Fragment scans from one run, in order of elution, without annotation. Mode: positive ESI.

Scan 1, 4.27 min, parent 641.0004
strong (>30%): 602.0182 603.0181
medium (5-30%): 121.0786 153.1028 160.0754 203.1170 211.1440 250.9812 279.9795 336.2375 341.3633 372.9670 473.2396 473.9923 519.9994 525.7443 540.8135 602.0780

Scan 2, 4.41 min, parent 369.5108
strong (>30%): 100.9677 204.9909 243.9424 245.9805 247.9331 249.0921 251.9236 258.0079 269.0461 285.1086 287.9512 297.9915 303.1191 311.9388 313.9375 329.9555 331.9533 333.9439

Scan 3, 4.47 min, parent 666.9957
strong (>30%): 622.0256
medium (5-30%): 106.0534 138.0989 171.1084 181.0637 341.1501 360.0066 369.0157 379.1689 434.1694 459.3755 540.0030 558.0211 568.5674 602.0277 622.1820 623.0333 624.0212

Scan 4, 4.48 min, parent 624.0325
strong (>30%): 622.0288
medium (5-30%): 540.0050
weak (<5%): 477.9875

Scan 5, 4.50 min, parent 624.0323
strong (>30%): 622.0291
medium (5-30%): 540.0041
weak (<5%): 477.9877 558.0147

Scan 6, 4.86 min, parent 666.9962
strong (>30%): 622.0239
medium (5-30%): 256.9936 393.9638 477.9842 521.0057 540.0038 602.0295 622.1445 623.0282 624.0266 651.3672
weak (<5%): 269.9859 314.1812 394.6671 394.7342 400.4734 434.8035 621.2554

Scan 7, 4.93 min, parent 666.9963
strong (>30%): 622.0239
medium (5-30%): 477.9970 540.0038 582.0284 602.0181 623.0274
weak (<5%): 629.9199

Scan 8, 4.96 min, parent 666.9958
strong (>30%): 622.0273
medium (5-30%): 395.9678 400.8432 467.0140 540.0018 582.0165 602.0186 622.1097 623.0284
weak (<5%): 285.1113 296.9212 393.9683 472.8977 478.0903 497.0990 507.2638 517.9882 616.3395

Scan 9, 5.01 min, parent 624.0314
strong (>30%): 622.0284
medium (5-30%): 477.9874 540.0043
weak (<5%): 558.0140

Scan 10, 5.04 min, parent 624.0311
strong (>30%): 622.0284
medium (5-30%): 540.0039
weak (<5%): 477.9874 558.0144

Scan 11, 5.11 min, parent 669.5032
strong (>30%): 622.0272
medium (5-30%): 267.9485 308.9814 330.9045 360.2255 410.9227 416.3358 434.7703 455.9925 469.7909 478.0020 478.9845 540.0028 558.0187 582.0047 602.0167 623.0291 639.5001

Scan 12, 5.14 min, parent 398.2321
strong (>30%): 115.9590 133.9689
medium (5-30%): 105.9838 113.9608 227.9263 229.9226 245.9377 247.9316 285.9533 287.9533 289.9370 295.9799 311.9496 316.9795 333.9494 351.9616 393.9698 395.9613

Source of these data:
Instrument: maXis
Run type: blank
Data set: Cave Bacteria Metabolic Profiling
Tags: Cave Bacteria
